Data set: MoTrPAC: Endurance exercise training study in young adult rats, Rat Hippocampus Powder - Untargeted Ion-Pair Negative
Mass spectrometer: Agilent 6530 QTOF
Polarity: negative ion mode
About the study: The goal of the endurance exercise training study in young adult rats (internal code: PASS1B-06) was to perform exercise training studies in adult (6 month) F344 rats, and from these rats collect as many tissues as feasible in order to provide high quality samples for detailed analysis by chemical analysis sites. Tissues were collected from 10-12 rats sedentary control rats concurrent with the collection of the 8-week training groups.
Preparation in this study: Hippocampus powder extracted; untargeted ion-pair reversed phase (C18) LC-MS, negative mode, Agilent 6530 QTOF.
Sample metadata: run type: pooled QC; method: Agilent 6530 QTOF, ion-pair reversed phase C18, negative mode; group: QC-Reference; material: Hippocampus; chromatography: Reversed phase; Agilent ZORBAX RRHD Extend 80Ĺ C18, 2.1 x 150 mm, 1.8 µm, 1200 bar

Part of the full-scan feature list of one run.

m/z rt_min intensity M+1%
517.074 2.36 1.3e3 -
494.073 2.36 1.2e3 -
646.016 2.36 1.1e3 -
799.092 2.36 1.0e3 -
541.129 2.38 3.8e3 29
465.146 2.38 3.1e3 -
377.122 2.38 2.8e3 -
536.218 2.38 2.7e3 -
694.206 2.38 2.4e3 -
547.149 2.38 2.1e3 -
576.160 2.38 2.0e3 -
417.065 2.38 1.9e3 -
517.139 2.38 1.8e3 -
611.180 2.38 1.7e3 -
535.105 2.38 1.6e3 -
765.279 2.38 1.4e3 -
630.037 2.38 1.4e3 -
670.215 2.38 1.2e3 -
588.149 2.38 1.2e3 -
283.104 2.38 1.2e3 -
696.277 2.38 1.2e3 -
629.151 2.38 1.2e3 -
659.101 2.38 1.1e3 -
544.135 2.38 1.0e3 -
512.226 2.39 4.6e3 -
289.184 2.39 4.3e3 -
117.929 2.39 4.2e3 -
589.319 2.39 3.5e3 -
530.197 2.39 3.3e3 -
277.084 2.39 3.1e3 -
524.265 2.39 3.1e3 -
583.300 2.39 2.9e3 -
623.133 2.39 2.9e3 40
612.202 2.39 2.9e3 -
605.160 2.39 2.8e3 -
371.188 2.39 2.7e3 -
618.223 2.39 2.7e3 -
423.082 2.39 2.6e3 -
430.162 2.39 2.5e3 -
600.250 2.39 2.5e3 -
595.338 2.39 2.5e3 -
676.234 2.39 2.2e3 -
665.304 2.39 2.2e3 -
464.038 2.39 2.1e3 -
588.211 2.39 2.0e3 -
430.078 2.39 2.0e3 -
607.291 2.39 1.9e3 -
532.196 2.39 1.9e3 -
689.294 2.39 1.8e3 -
448.281 2.39 1.8e3 -
588.109 2.39 1.8e3 -
215.065 2.39 1.7e3 -
383.144 2.39 1.7e3 -
218.110 2.39 1.6e3 -
523.059 2.39 1.6e3 -
705.137 2.39 1.6e3 -
606.178 2.39 1.6e3 -
742.396 2.39 1.6e3 -
517.038 2.39 1.5e3 -
747.307 2.39 1.5e3 -
390.053 2.39 1.4e3 -
753.326 2.39 1.4e3 -
179.055 2.39 1.4e3 -
506.147 2.39 1.3e3 -
696.204 2.39 1.3e3 -
208.985 2.39 1.3e3 -
772.194 2.39 1.3e3 -
653.075 2.39 1.2e3 -
658.163 2.39 1.2e3 -
539.127 2.39 1.1e3 -
512.164 2.39 1.1e3 -
523.157 2.41 4.4e3 -
442.262 2.41 3.9e3 -
288.077 2.41 3.7e3 -
594.230 2.41 3.5e3 -
448.195 2.41 2.8e3 -
561.171 2.41 2.7e3 -
671.323 2.41 2.6e3 -
549.215 2.41 2.3e3 -
683.273 2.41 1.9e3 -
294.096 2.41 1.9e3 -
567.190 2.41 1.8e3 -
424.142 2.41 1.7e3 -
461.123 2.41 1.7e3 -
505.087 2.41 1.6e3 -
558.162 2.41 1.5e3 -
700.225 2.41 1.5e3 -
770.188 2.41 1.5e3 -
306.052 2.41 1.5e3 -
606.271 2.41 1.5e3 -
687.161 2.41 1.5e3 -
456.122 2.41 1.4e3 -
316.171 2.41 1.4e3 -
643.179 2.41 1.4e3 -
610.197 2.41 1.3e3 -
555.235 2.41 1.3e3 -
614.197 2.41 1.3e3 -
702.293 2.41 1.3e3 -
490.097 2.41 1.2e3 -
560.147 2.41 1.2e3 -
781.118 2.41 1.2e3 -
542.239 2.41 1.1e3 -
550.052 2.41 1.1e3 -
858.213 2.41 1.1e3 -
823.132 2.41 1.0e3 -
758.240 2.41 1.0e3 -
370.079 2.43 4.3e3 -
459.125 2.43 4.0e3 -
452.083 2.43 3.8e3 29
470.056 2.43 3.2e3 -
388.052 2.43 3.0e3 -
446.065 2.43 2.5e3 -
617.112 2.43 2.1e3 -
625.201 2.43 1.9e3 -
454.217 2.43 1.8e3 -
682.254 2.43 1.7e3 -
776.207 2.43 1.6e3 -
631.219 2.43 1.6e3 -
535.112 2.43 1.6e3 -
100.933 2.43 1.5e3 -
110.024 2.43 1.4e3 -
549.052 2.43 1.2e3 -
536.060 2.43 1.2e3 -
581.073 2.43 1.1e3 -
212.090 2.44 3.8e3 -
699.115 2.44 1.7e3 -
554.129 2.44 1.6e3 -
115.921 2.44 1.5e3 -
539.011 2.44 1.4e3 -
79.959 2.44 1.2e3 -
548.038 2.44 1.2e3 -
701.114 2.44 1.2e3 -
711.156 2.44 1.0e3 -
402.159 2.46 2.5e3 -
478.142 2.46 2.2e3 -
528.068 2.46 1.8e3 -
625.133 2.46 1.4e3 -
466.040 2.46 1.3e3 -
641.125 2.46 1.2e3 -
359.003 2.48 4.3e3 26
368.077 2.48 3.3e3 -
512.077 2.48 2.4e3 -
114.934 2.48 2.2e3 -
487.090 2.48 1.6e3 -
416.017 2.48 1.4e3 -
569.087 2.48 1.1e3 -
325.065 2.49 3.0e3 -
441.006 2.49 2.6e3 -
483.054 2.49 1.4e3 -
570.050 2.49 1.3e3 -
616.083 2.49 1.3e3 -
599.979 2.49 1.1e3 -
648.929 2.49 1.0e3 -
401.051 2.51 3.3e3 -
423.032 2.51 2.6e3 -
443.003 2.51 1.6e3 -
523.008 2.51 1.6e3 -
664.011 2.51 1.3e3 -
382.980 2.51 1.3e3 -
407.068 2.51 1.2e3 -
704.022 2.51 1.1e3 -
593.951 2.51 1.1e3 -
639.980 2.53 1.3e3 -
650.929 2.53 1.2e3 -
446.002 2.53 1.1e3 -
216.854 2.54 3.7e3 -
99.926 2.54 3.2e3 -
381.009 2.54 3.2e3 -
505.035 2.54 2.0e3 -
545.013 2.54 1.7e3 -
492.945 2.54 1.3e3 -
299.006 2.56 2.4e3 -
620.999 2.56 2.0e3 -
640.964 2.56 1.6e3 -
557.971 2.56 1.4e3 -
674.944 2.56 1.4e3 -
600.956 2.56 1.1e3 -
562.990 2.58 2.0e3 -
720.975 2.58 1.6e3 -
532.923 2.58 1.6e3 -
429.949 2.58 1.4e3 -
714.956 2.58 1.3e3 -
143.992 2.58 1.2e3 -
481.985 2.58 1.1e3 -
394.961 2.58 1.1e3 -
558.966 2.59 2.3e3 -
482.981 2.59 1.5e3 -
658.947 2.59 1.4e3 53
614.922 2.59 1.3e3 -
652.929 2.59 1.3e3 -
692.916 2.59 1.2e3 -
587.003 2.59 1.2e3 -
734.924 2.59 1.2e3 -
634.954 2.59 1.0e3 -
644.985 2.59 1.0e3 -
638.972 2.61 2.6e3 -
538.998 2.61 2.4e3 -
632.955 2.61 1.5e3 -
627.016 2.61 1.3e3 -
528.004 2.61 1.2e3 -
614.983 2.61 1.1e3 -
634.884 2.61 1.1e3 -
480.985 2.63 3.3e3 -
463.012 2.63 3.2e3 -
474.968 2.63 2.9e3 -
516.955 2.63 2.1e3 -
562.985 2.63 1.6e3 -
732.929 2.63 1.6e3 -
680.957 2.63 1.5e3 -
616.923 2.63 1.5e3 -
814.932 2.63 1.2e3 -
494.940 2.63 1.1e3 -
387.025 2.63 1.1e3 -
435.964 2.64 1.5e3 -
504.999 2.64 1.5e3 -
552.884 2.64 1.1e3 -
576.940 2.66 2.0e3 -
656.950 2.66 1.8e3 -
658.937 2.66 1.4e3 -
796.962 2.66 1.2e3 -
598.957 2.68 1.8e3 -
400.979 2.68 1.2e3 -
718.962 2.68 1.1e3 -
556.971 2.69 3.6e3 -
476.964 2.69 1.5e3 -
550.888 2.71 1.2e3 -
440.973 2.71 1.1e3 -
478.983 2.71 1.1e3 -
492.946 2.73 1.1e3 -
553.965 2.73 1.0e3 -
534.926 2.78 1.5e3 -
494.936 2.78 1.2e3 -
201.958 2.78 1.1e3 -
592.936 2.79 1.3e3 -
236.972 2.79 1.2e3 -
392.965 2.81 2.4e3 -
662.988 2.81 1.1e3 -
580.986 2.83 1.9e3 -
574.950 2.83 1.8e3 -
434.951 2.83 1.4e3 -
616.924 2.83 1.0e3 -
578.937 2.86 1.1e3 -
422.997 2.88 2.0e3 -
534.917 2.89 1.3e3 -
440.971 2.89 1.2e3 -
369.052 2.96 1.0e3 -
129.061 3.03 2.9e3 -
134.894 3.13 1.0e3 -
217.854 3.18 1.7e3 -
574.954 3.19 1.5e3 -
611.925 3.19 1.3e3 -
658.941 3.21 1.2e3 -
299.006 3.23 1.4e3 -
400.977 3.23 1.2e3 -
558.965 3.23 1.2e3 -
416.980 3.26 1.8e3 -
574.948 3.26 1.7e3 -
680.960 3.28 1.0e3 -
434.952 3.31 1.5e3 -
510.937 3.33 1.3e3 -
592.935 3.33 1.3e3 -
692.914 3.34 1.1e3 -
522.971 3.41 1.3e3 -
694.917 3.41 1.2e3 -
494.937 3.44 1.3e3 -
236.971 3.46 1.1e3 -
201.957 3.48 1.1e3 -
217.854 3.48 1.1e3 -
529.924 3.49 1.4e3 -
291.988 3.54 1.2e3 -
159.939 3.59 1.7e3 -
118.925 3.59 1.6e3 -
610.908 3.59 1.1e3 -
498.983 3.61 2.3e3 -
429.948 3.61 1.7e3 -
435.965 3.61 1.3e3 -
463.012 3.61 1.3e3 -
687.913 3.61 1.1e3 -
616.929 3.61 1.0e3 -
511.950 3.62 1.9e3 -
425.061 3.67 1.1e3 -
436.108 3.72 1.6e3 -
151.062 3.74 2.0e3 -
315.081 3.76 4.2e3 -
183.971 3.76 2.5e3 -
515.045 3.76 2.4e3 -
371.000 3.76 1.4e3 -
349.018 3.76 1.2e3 -
353.028 3.77 2.2e3 -
537.028 3.77 1.8e3 -
346.010 3.77 1.4e3 -
706.060 3.77 1.2e3 -
909.033 3.77 1.1e3 88
331.046 3.79 2.4e3 -
414.127 3.79 2.4e3 -
678.068 3.79 1.5e3 -
723.032 3.79 1.2e3 -
538.031 3.81 1.1e3 -
366.999 3.82 1.1e3 -
130.944 3.87 2.3e3 -
199.851 3.87 1.2e3 -
440.029 3.87 1.1e3 -
267.074 3.89 1.7e3 -
236.971 3.89 1.3e3 -
398.981 3.92 1.7e3 -
443.036 3.92 1.3e3 -
134.895 3.94 2.7e3 -
610.911 3.94 1.4e3 -
349.077 3.94 1.3e3 -
465.015 3.94 1.1e3 -
558.969 3.96 1.3e3 -
497.980 3.96 1.1e3 -
463.013 3.97 1.8e3 -
592.940 3.97 1.2e3 -
482.980 3.97 1.1e3 -
626.887 3.97 1.0e3 -
217.003 3.99 3.4e3 -
498.984 3.99 1.7e3 -
687.911 3.99 1.4e3 -
532.919 3.99 1.2e3 -
562.987 3.99 1.1e3 -
680.954 3.99 1.0e3 -
556.971 4.01 2.3e3 -
392.965 4.02 1.7e3 -
580.984 4.02 1.2e3 -
529.924 4.04 2.5e3 -
422.998 4.04 1.7e3 -
605.910 4.04 1.6e3 -
455.995 4.04 1.4e3 -
611.925 4.04 1.4e3 -
505.002 4.04 1.3e3 -
598.959 4.04 1.3e3 -
476.964 4.04 1.3e3 -
511.952 4.06 2.2e3 -
435.966 4.06 1.4e3 -
456.996 4.06 1.4e3 -
410.938 4.06 1.3e3 -
412.934 4.06 1.3e3 -
693.923 4.06 1.1e3 -
600.954 4.06 1.1e3 -
510.936 4.06 1.1e3 -
638.971 4.07 1.3e3 -
593.951 4.07 1.2e3 -
474.968 4.09 3.7e3 -
616.926 4.09 1.2e3 -
572.939 4.09 1.1e3 -
374.992 4.11 2.2e3 -
434.950 4.11 1.1e3 -
513.948 4.11 1.1e3 -
234.976 4.12 2.6e3 -
159.940 4.12 1.9e3 -
429.949 4.14 2.1e3 -
538.998 4.14 1.6e3 -
587.937 4.14 1.4e3 -
416.979 4.14 1.2e3 -
534.920 4.14 1.1e3 -
516.954 4.16 1.9e3 53
689.900 4.16 1.2e3 -
574.947 4.17 1.4e3 -
732.926 4.17 1.3e3 -
514.954 4.17 1.0e3 -
480.985 4.19 1.8e3 -
381.010 4.19 1.7e3 -
291.989 4.19 1.7e3 -
447.921 4.19 1.5e3 -
692.912 4.19 1.2e3 -
658.944 4.21 1.1e3 -
576.938 4.22 1.7e3 -
531.919 4.22 1.3e3 -
573.967 4.24 1.2e3 -
607.908 4.24 1.1e3 -
299.006 4.26 1.5e3 -
236.972 4.29 1.2e3 -
124.008 4.34 3.2e3 -
132.031 4.34 1.5e3 -
266.946 4.41 2.9e3 -
367.916 4.41 1.2e3 -
587.939 4.41 1.1e3 -
335.048 4.44 1.3e3 -
531.978 4.44 1.0e3 -
511.956 4.46 1.4e3 -
167.021 4.49 4.4e3 -
197.032 4.49 4.3e3 -
282.943 4.49 1.1e3 -
689.912 4.49 1.1e3 -
528.162 4.54 1.1e3 -
183.016 4.56 3.8e3 -
605.906 4.56 1.4e3 -
364.965 4.56 1.1e3 -
574.940 4.56 1.1e3 -
687.912 4.61 1.2e3 -
607.905 4.61 1.1e3 -
593.951 4.62 1.2e3 -
574.949 4.62 1.1e3 -
456.995 4.64 1.1e3 -
322.061 4.69 1.7e3 -
124.008 4.71 3.8e3 -
442.084 4.71 1.3e3 -
982.017 4.71 1.0e3 -
337.025 4.72 2.3e3 -
